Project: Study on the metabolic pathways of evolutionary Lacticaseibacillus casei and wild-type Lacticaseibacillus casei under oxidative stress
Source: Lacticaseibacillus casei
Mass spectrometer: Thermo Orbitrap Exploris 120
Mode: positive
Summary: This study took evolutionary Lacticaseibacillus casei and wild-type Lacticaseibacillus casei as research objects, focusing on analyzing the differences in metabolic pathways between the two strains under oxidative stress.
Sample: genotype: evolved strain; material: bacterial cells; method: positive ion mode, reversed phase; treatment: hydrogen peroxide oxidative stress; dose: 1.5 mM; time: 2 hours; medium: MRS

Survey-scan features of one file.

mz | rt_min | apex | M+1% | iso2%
87.0040 | 0.02 | 7.3e6 | - | -
318.8863 | 0.02 | 2.3e6 | - | -
99.0137 | 0.02 | 1.3e7 | - | -
139.9632 | 0.02 | 1.2e7 | 4 | 10
97.5143 | 0.02 | 1.2e7 | 13 | -
180.9897 | 0.02 | 1.2e7 | 5 | 6
112.0179 | 0.02 | 1.1e7 | - | -
100.5099 | 0.02 | 1.0e7 | - | -
110.5218 | 0.02 | 9.3e6 | - | -
138.4799 | 0.02 | 7.9e6 | - | -
186.9808 | 0.02 | 7.5e6 | - | -
90.0068 | 0.02 | 7.4e6 | - | -
109.0223 | 0.02 | 7.2e6 | 12 | -
285.8933 | 0.02 | 6.7e6 | - | -
98.0135 | 0.02 | 6.2e6 | - | -
305.8994 | 0.02 | 5.8e6 | - | -
126.9719 | 0.02 | 5.5e6 | - | -
90.0052 | 0.02 | 5.2e6 | - | -
118.5276 | 0.02 | 4.5e6 | - | -
140.9616 | 0.02 | 4.3e6 | 13 | 89
144.9821 | 0.02 | 4.3e6 | - | -
195.9933 | 0.02 | 4.0e6 | - | -
181.9882 | 0.02 | 3.9e6 | 19 | -
246.8621 | 0.02 | 3.7e6 | - | -
149.9879 | 0.02 | 3.6e6 | - | -
111.5218 | 0.02 | 3.4e6 | - | -
111.9683 | 0.02 | 3.2e6 | - | -
131.9741 | 0.02 | 2.9e6 | - | -
286.8913 | 0.02 | 2.9e6 | - | -
116.5241 | 0.02 | 2.8e6 | 15 | -
91.0085 | 0.02 | 2.6e6 | - | -
91.0058 | 0.02 | 2.5e6 | - | -
109.5215 | 0.02 | 2.5e6 | - | -
167.9984 | 0.02 | 2.4e6 | - | -
140.9956 | 0.02 | 2.4e6 | - | -
276.8964 | 0.02 | 2.3e6 | - | -
264.8726 | 0.02 | 2.2e6 | - | -
304.8915 | 0.02 | 2.2e6 | - | -
96.0108 | 0.02 | 2.1e6 | - | -
100.9320 | 0.02 | 2.1e6 | - | -
326.9199 | 0.02 | 2.0e6 | - | -
259.8939 | 0.02 | 2.0e6 | - | -
145.9543 | 0.02 | 2.0e6 | - | -
77.0011 | 0.02 | 2.0e6 | - | -
200.0003 | 0.02 | 1.8e6 | - | -
100.0138 | 0.02 | 1.8e6 | - | -
200.9721 | 0.02 | 1.8e6 | - | -
138.9798 | 0.02 | 1.7e6 | - | -
101.5087 | 0.02 | 1.7e6 | - | -
139.9877 | 0.02 | 1.7e6 | - | -
223.9882 | 0.03 | 2.1e6 | - | -
91.5046 | 0.07 | 3.9e6 | - | -
118.0862 | 0.09 | 7.0e6 | - | -
77.9987 | 0.09 | 5.4e6 | - | -
88.5091 | 0.11 | 5.6e6 | - | -
111.0201 | 0.16 | 9.1e6 | - | -
99.5122 | 0.16 | 6.9e6 | - | -
77.9987 | 0.16 | 4.7e6 | - | -
91.5046 | 0.16 | 3.7e6 | - | -
88.5091 | 0.17 | 5.0e6 | - | -
97.5143 | 0.20 | 1.7e6 | - | -
91.5046 | 0.21 | 3.6e6 | - | -
99.0137 | 0.21 | 1.9e6 | - | -
118.0862 | 0.23 | 7.1e6 | - | -
77.9987 | 0.23 | 4.1e6 | - | -
91.5046 | 0.23 | 3.9e6 | - | -
88.5091 | 0.26 | 4.6e6 | - | -
76.0393 | 0.27 | 2.1e6 | - | -
111.0201 | 0.27 | 9.1e6 | - | -
97.5143 | 0.28 | 1.8e6 | - | -
77.9987 | 0.29 | 3.7e6 | - | -
113.9636 | 0.30 | 6.3e6 | - | -
99.5122 | 0.32 | 6.5e6 | - | -
282.9102 | 0.32 | 1.9e6 | - | -
97.5143 | 0.32 | 1.8e6 | 11 | -
111.0202 | 0.32 | 8.1e6 | - | -
113.9636 | 0.32 | 6.5e6 | - | -
88.5091 | 0.32 | 4.9e6 | - | -
88.0757 | 0.32 | 4.4e6 | - | -
77.9987 | 0.32 | 3.9e6 | - | -
76.0393 | 0.33 | 2.0e6 | - | -
88.5091 | 0.34 | 4.3e6 | - | -
99.5122 | 0.36 | 5.9e6 | - | -
852.2978 | 0.38 | 1.8e6 | 41 | 8
88.5091 | 0.42 | 3.8e6 | - | -
76.0393 | 0.42 | 1.8e6 | - | -
111.0202 | 0.43 | 7.5e6 | - | -
77.9987 | 0.43 | 3.4e6 | - | -
118.0862 | 0.44 | 7.2e6 | - | -
76.0393 | 0.44 | 1.9e6 | - | -
77.9988 | 0.45 | 3.8e6 | - | -
111.0202 | 0.46 | 7.9e6 | - | -
113.9636 | 0.46 | 5.8e6 | - | -
88.0757 | 0.46 | 4.0e6 | - | -
100.5099 | 0.46 | 2.3e6 | - | -
99.5122 | 0.47 | 5.9e6 | - | -
88.5091 | 0.47 | 4.8e6 | 4 | -
73.5315 | 0.48 | 3.9e6 | - | -
100.5099 | 0.48 | 2.2e6 | - | -
174.1362 | 0.48 | 2.5e6 | - | -
98.0134 | 0.49 | 7.3e6 | - | -
112.0057 | 0.49 | 2.6e6 | - | -
93.6018 | 0.49 | 2.3e6 | - | -
203.2229 | 0.49 | 1.0e7 | 10 | -
91.0270 | 0.49 | 3.6e6 | - | -
146.1651 | 0.49 | 3.1e6 | - | -
244.9466 | 0.49 | 2.4e6 | - | -
365.2757 | 0.49 | 2.0e6 | - | -
308.2179 | 0.49 | 1.7e6 | - | -
202.6287 | 0.50 | 5.2e6 | 28 | -
102.5527 | 0.50 | 6.3e6 | - | -
102.5354 | 0.50 | 4.1e6 | - | -
266.6579 | 0.50 | 4.0e6 | - | -
77.5003 | 0.50 | 3.4e6 | - | -
272.9416 | 0.50 | 3.1e6 | 25 | -
255.9382 | 0.50 | 2.8e6 | - | -
95.5454 | 0.50 | 2.6e6 | - | -
271.9160 | 0.50 | 2.3e6 | - | -
89.5449 | 0.50 | 2.3e6 | - | -
207.1106 | 0.50 | 2.2e6 | 25 | -
187.6290 | 0.50 | 2.1e6 | - | -
138.1075 | 0.50 | 2.1e6 | - | -
209.6239 | 0.50 | 1.7e6 | - | -
223.9889 | 0.51 | 1.3e7 | - | -
79.0178 | 0.51 | 1.2e7 | - | -
71.0291 | 0.51 | 1.2e7 | - | -
257.9770 | 0.51 | 8.5e6 | 12 | 11
266.0164 | 0.51 | 7.8e6 | - | -
111.0095 | 0.51 | 7.7e6 | - | -
75.0323 | 0.51 | 5.7e6 | - | -
100.0243 | 0.51 | 5.3e6 | - | -
112.9667 | 0.51 | 5.1e6 | - | -
240.9675 | 0.51 | 4.3e6 | - | -
142.5895 | 0.51 | 4.3e6 | - | -
216.6317 | 0.51 | 3.8e6 | - | -
246.1322 | 0.51 | 3.7e6 | - | -
225.9864 | 0.51 | 3.6e6 | - | -
84.0375 | 0.51 | 3.5e6 | - | -
110.5414 | 0.51 | 3.2e6 | - | -
89.5098 | 0.51 | 2.9e6 | - | -
72.0279 | 0.51 | 2.7e6 | - | -
70.5142 | 0.51 | 2.5e6 | - | -
152.1105 | 0.51 | 2.5e6 | - | -
129.9791 | 0.51 | 2.3e6 | - | -
246.1444 | 0.51 | 2.2e6 | - | -
91.5423 | 0.51 | 2.1e6 | - | -
127.0027 | 0.51 | 1.8e6 | - | -
94.5468 | 0.51 | 1.0e7 | - | -
91.0275 | 0.51 | 8.0e6 | - | -
267.0127 | 0.51 | 7.3e6 | 25 | -
143.9968 | 0.51 | 6.8e6 | - | -
295.9685 | 0.51 | 6.4e6 | 26 | 19
129.0200 | 0.51 | 3.5e6 | - | -
169.0457 | 0.51 | 2.8e6 | - | -
92.5223 | 0.51 | 2.8e6 | - | -
213.6138 | 0.51 | 2.6e6 | 35 | -
139.0178 | 0.51 | 2.4e6 | - | -
138.5107 | 0.51 | 2.0e6 | - | -
200.1028 | 0.51 | 1.7e6 | - | -
97.9913 | 0.52 | 9.3e6 | - | -
109.5215 | 0.52 | 8.4e6 | - | -
82.0191 | 0.52 | 4.1e6 | - | -
195.6208 | 0.52 | 2.3e6 | - | -
111.0391 | 0.52 | 2.3e6 | - | -
124.0862 | 0.52 | 1.9e6 | - | -
71.5294 | 0.52 | 1.8e6 | - | -
117.9974 | 0.52 | 1.7e6 | - | -
86.0964 | 0.52 | 9.8e6 | - | -
270.9194 | 0.52 | 8.5e6 | - | -
280.9931 | 0.52 | 7.0e6 | 20 | 13
254.9419 | 0.52 | 6.9e6 | - | -
198.9399 | 0.52 | 4.7e6 | - | -
224.9895 | 0.52 | 4.2e6 | 14 | -
241.9639 | 0.52 | 4.1e6 | - | -
272.9524 | 0.52 | 3.7e6 | 28 | -
99.5311 | 0.52 | 3.6e6 | - | -
214.9175 | 0.52 | 3.4e6 | - | -
192.9761 | 0.52 | 2.0e6 | - | -
90.0282 | 0.52 | 2.0e6 | - | -
158.9722 | 0.52 | 1.9e6 | - | -
72.0808 | 0.52 | 1.8e6 | - | -
84.0807 | 0.53 | 8.6e6 | - | -
255.9445 | 0.53 | 5.6e6 | - | -
216.9504 | 0.53 | 4.7e6 | 16 | -
185.1032 | 0.53 | 3.1e6 | - | -
149.9527 | 0.53 | 3.1e6 | - | -
70.5143 | 0.53 | 2.6e6 | - | -
130.4918 | 0.53 | 2.2e6 | - | -
79.0179 | 0.53 | 1.1e7 | - | -
248.1603 | 0.53 | 7.1e6 | 13 | -
103.1229 | 0.53 | 6.7e6 | - | -
261.1557 | 0.53 | 5.0e6 | - | -
102.5355 | 0.53 | 3.8e6 | - | -
190.9792 | 0.53 | 3.6e6 | - | -
126.9895 | 0.53 | 3.3e6 | - | -
182.9023 | 0.53 | 2.7e6 | - | -
131.0814 | 0.53 | 2.3e6 | - | -
380.2027 | 0.53 | 2.0e6 | - | -
127.0389 | 0.53 | 1.9e6 | - | -
305.1818 | 0.53 | 1.9e6 | - | -
266.1610 | 0.53 | 1.7e6 | - | -
251.1601 | 0.53 | 1.7e6 | - | -
265.1756 | 0.54 | 9.6e6 | 22 | -
102.5707 | 0.54 | 9.2e6 | - | -
234.1447 | 0.54 | 8.2e6 | 9 | -
109.5786 | 0.54 | 6.7e6 | - | -
276.1553 | 0.54 | 6.3e6 | 12 | -
114.0605 | 0.54 | 5.3e6 | - | -
117.5760 | 0.54 | 4.3e6 | - | -
129.5761 | 0.54 | 4.1e6 | - | -
275.1712 | 0.54 | 3.7e6 | - | -
109.9786 | 0.54 | 3.5e6 | - | -
145.0971 | 0.54 | 3.3e6 | - | -
168.0815 | 0.54 | 3.1e6 | - | -
124.5838 | 0.54 | 2.7e6 | - | -
138.0893 | 0.54 | 2.7e6 | - | -
138.5813 | 0.54 | 2.6e6 | - | -
115.5786 | 0.54 | 2.6e6 | - | -
278.1346 | 0.54 | 2.5e6 | - | -
153.0945 | 0.54 | 2.4e6 | - | -
349.1719 | 0.54 | 2.2e6 | - | -
333.1770 | 0.54 | 1.9e6 | - | -
138.0662 | 0.54 | 1.8e6 | - | -
166.5999 | 0.54 | 1.8e6 | - | -
242.6166 | 0.54 | 1.7e6 | - | -
116.0706 | 0.54 | 1.3e7 | - | -
295.1499 | 0.54 | 1.3e7 | 15 | -
213.0981 | 0.54 | 9.2e6 | - | -
146.0812 | 0.54 | 8.8e6 | - | -
121.0684 | 0.54 | 7.2e6 | - | -
231.0651 | 0.54 | 5.7e6 | - | -
227.1137 | 0.54 | 5.1e6 | 11 | -
115.0866 | 0.54 | 4.7e6 | - | -
116.5738 | 0.54 | 4.6e6 | - | -
129.1022 | 0.54 | 4.5e6 | - | -
74.0601 | 0.54 | 4.0e6 | - | -
107.0527 | 0.54 | 3.8e6 | - | -
243.1087 | 0.54 | 3.7e6 | - | -
133.5842 | 0.54 | 3.5e6 | - | -
212.1029 | 0.54 | 3.5e6 | - | -
262.1398 | 0.54 | 3.4e6 | 15 | -
246.1560 | 0.54 | 3.1e6 | - | -
262.1507 | 0.54 | 3.0e6 | - | -
325.1606 | 0.54 | 3.0e6 | - | -
148.1103 | 0.54 | 2.8e6 | - | -
122.5864 | 0.54 | 2.5e6 | - | -
137.0758 | 0.54 | 2.3e6 | - | -
259.6270 | 0.54 | 2.2e6 | - | -
276.1664 | 0.54 | 2.1e6 | - | -
181.5996 | 0.54 | 2.1e6 | - | -
146.0867 | 0.54 | 2.0e6 | - | -
289.1617 | 0.54 | 1.8e6 | - | -
291.1550 | 0.54 | 1.8e6 | - | -
215.0876 | 0.55 | 7.6e6 | 17 | 12
241.1294 | 0.55 | 3.2e6 | - | -
122.0577 | 0.55 | 2.1e6 | - | -
315.1878 | 0.55 | 1.9e6 | - | -
176.1161 | 0.55 | 5.2e6 | - | -
292.1978 | 0.55 | 1.9e6 | - | -
318.1293 | 0.55 | 1.9e6 | - | -
155.0790 | 0.56 | 1.9e6 | - | -
331.1475 | 0.56 | 6.3e6 | - | -
359.1647 | 0.56 | 2.9e6 | - | -
387.1704 | 0.56 | 2.2e6 | - | -
365.1884 | 0.56 | 2.1e6 | - | -
185.0894 | 0.56 | 2.1e6 | - | -
427.1516 | 0.56 | 2.1e6 | - | -
327.0515 | 0.56 | 1.0e7 | 8 | -
259.0640 | 0.56 | 7.5e6 | 10 | -
178.0587 | 0.56 | 7.3e6 | 8 | -
455.1577 | 0.56 | 3.0e6 | - | -
177.0609 | 0.56 | 2.9e6 | - | -
353.1295 | 0.56 | 2.7e6 | - | -
347.1217 | 0.56 | 2.1e6 | - | -
443.1256 | 0.56 | 1.7e6 | - | -
343.0254 | 0.57 | 1.0e7 | 10 | 6
275.0379 | 0.57 | 6.4e6 | - | -
411.0128 | 0.57 | 4.7e6 | - | -
395.0388 | 0.57 | 3.9e6 | - | -
463.0264 | 0.57 | 3.3e6 | - | -
546.9877 | 0.57 | 3.2e6 | - | -
193.0348 | 0.57 | 2.2e6 | - | -
614.9753 | 0.57 | 2.2e6 | - | -
185.0686 | 0.57 | 2.2e6 | - | -
189.1597 | 0.57 | 7.7e6 | 10 | -
200.0406 | 0.57 | 5.7e6 | - | -
216.0145 | 0.57 | 4.9e6 | - | -
358.9994 | 0.57 | 4.7e6 | - | -
479.0003 | 0.57 | 4.1e6 | - | -
223.0245 | 0.57 | 3.6e6 | - | -
562.9614 | 0.57 | 3.2e6 | - | -
494.9744 | 0.57 | 3.0e6 | - | -
426.9868 | 0.57 | 2.7e6 | - | -
194.0326 | 0.57 | 2.4e6 | - | -
531.0139 | 0.57 | 2.3e6 | - | -
630.9490 | 0.57 | 2.2e6 | - | -
291.0119 | 0.57 | 2.0e6 | - | -
351.9895 | 0.57 | 1.9e6 | - | -
698.9359 | 0.57 | 1.7e6 | - | -
578.9353 | 0.57 | 1.7e6 | - | -
158.9641 | 0.58 | 1.4e7 | - | -
446.8877 | 0.58 | 1.3e7 | 8 | 9
310.9128 | 0.58 | 1.2e7 | - | -
202.0685 | 0.58 | 1.1e7 | - | -
530.8491 | 0.58 | 9.0e6 | 10 | 18
287.0702 | 0.58 | 8.8e6 | 8 | -
174.9380 | 0.58 | 8.7e6 | - | -
106.9506 | 0.58 | 8.6e6 | - | -
514.8752 | 0.58 | 7.9e6 | - | -
355.0577 | 0.58 | 7.7e6 | 9 | -
362.9264 | 0.58 | 7.4e6 | - | -
188.1757 | 0.58 | 7.2e6 | 10 | -
179.0903 | 0.58 | 6.0e6 | - | -
582.8627 | 0.58 | 5.5e6 | - | -
430.9137 | 0.58 | 5.4e6 | - | -
294.9389 | 0.58 | 4.7e6 | - | -
574.9941 | 0.58 | 4.7e6 | 13 | -
666.8243 | 0.58 | 4.6e6 | 13 | 15
522.9806 | 0.58 | 4.0e6 | 17 | 16
423.0450 | 0.58 | 4.0e6 | - | -
734.8118 | 0.58 | 3.8e6 | - | -
650.8502 | 0.58 | 3.8e6 | - | -
491.0326 | 0.58 | 3.5e6 | - | -
498.9013 | 0.58 | 3.5e6 | - | -
642.9815 | 0.58 | 2.8e6 | - | -
559.0200 | 0.58 | 2.6e6 | - | -
566.8888 | 0.58 | 2.6e6 | - | -
718.8381 | 0.58 | 2.1e6 | - | -
802.7996 | 0.58 | 2.0e6 | - | -
412.8462 | 0.58 | 1.8e6 | - | -
627.0073 | 0.58 | 1.8e6 | - | -
274.8732 | 0.58 | 1.2e7 | - | -
326.8868 | 0.58 | 1.2e7 | - | -
371.0316 | 0.58 | 9.9e6 | 10 | 7
190.9118 | 0.58 | 9.6e6 | - | -
478.8356 | 0.58 | 9.3e6 | - | -
410.8482 | 0.58 | 8.1e6 | - | -
303.0442 | 0.58 | 7.3e6 | 10 | -
546.8231 | 0.58 | 6.7e6 | - | -
598.8367 | 0.58 | 6.6e6 | 13 | 21
387.0056 | 0.58 | 6.0e6 | 13 | 17
507.0065 | 0.58 | 5.7e6 | 10 | -
342.8607 | 0.58 | 5.5e6 | - | -
614.8107 | 0.58 | 5.2e6 | 12 | 25
439.0189 | 0.58 | 5.1e6 | - | -
124.9226 | 0.58 | 4.6e6 | - | -
682.7981 | 0.58 | 4.4e6 | - | -
590.9679 | 0.58 | 4.4e6 | - | -
349.2306 | 0.58 | 4.2e6 | 15 | -
454.9930 | 0.58 | 3.6e6 | - | -
750.7858 | 0.58 | 3.5e6 | - | -
562.7970 | 0.58 | 3.5e6 | - | -
494.8095 | 0.58 | 3.5e6 | - | -
319.0181 | 0.58 | 3.4e6 | - | -
630.7848 | 0.58 | 3.2e6 | - | -
658.9558 | 0.58 | 3.2e6 | 19 | -
698.7720 | 0.58 | 3.1e6 | - | -
426.8220 | 0.58 | 3.0e6 | - | -
276.8712 | 0.58 | 2.9e6 | - | -
606.9417 | 0.58 | 2.8e6 | - | -
766.7595 | 0.58 | 2.7e6 | - | -
674.9294 | 0.58 | 2.7e6 | - | -
726.9431 | 0.58 | 2.7e6 | - | -
538.9544 | 0.58 | 2.5e6 | - | -
818.7727 | 0.58 | 2.4e6 | - | -
834.7477 | 0.58 | 2.2e6 | - | -
196.0482 | 0.58 | 2.2e6 | - | -
480.8339 | 0.58 | 2.1e6 | - | -
710.9691 | 0.58 | 2.1e6 | - | -
742.9175 | 0.58 | 2.1e6 | - | -
218.0425 | 0.59 | 7.5e6 | - | -
251.0306 | 0.59 | 5.4e6 | - | -
371.2126 | 0.59 | 2.8e6 | - | -
359.1533 | 0.59 | 2.4e6 | - | -
265.1116 | 0.59 | 5.9e6 | - | -
271.9519 | 0.59 | 4.5e6 | - | -
301.9625 | 0.59 | 3.1e6 | - | -
357.2497 | 0.59 | 2.6e6 | - | -
317.9365 | 0.59 | 2.6e6 | - | -
120.0032 | 0.59 | 2.6e6 | - | -
255.9780 | 0.59 | 2.1e6 | - | -
285.9886 | 0.59 | 2.1e6 | - | -
135.9772 | 0.59 | 2.1e6 | - | -
180.9039 | 0.60 | 8.4e6 | - | -
192.9986 | 0.60 | 6.4e6 | - | -
196.8778 | 0.60 | 6.0e6 | - | -
165.9876 | 0.60 | 3.5e6 | - | -
150.0138 | 0.60 | 3.4e6 | - | -
248.8913 | 0.60 | 2.9e6 | - | -
181.9616 | 0.60 | 2.6e6 | - | -
164.9300 | 0.60 | 2.2e6 | - | -
142.9480 | 0.60 | 7.6e6 | - | -
158.9219 | 0.60 | 5.9e6 | - | -
177.0246 | 0.60 | 5.8e6 | - | -
432.2213 | 0.60 | 5.4e6 | - | -
246.1811 | 0.60 | 5.1e6 | - | -
278.8807 | 0.60 | 4.8e6 | - | -
178.0085 | 0.60 | 3.7e6 | - | -
192.0242 | 0.60 | 3.6e6 | - | -
303.1774 | 0.60 | 3.2e6 | - | -
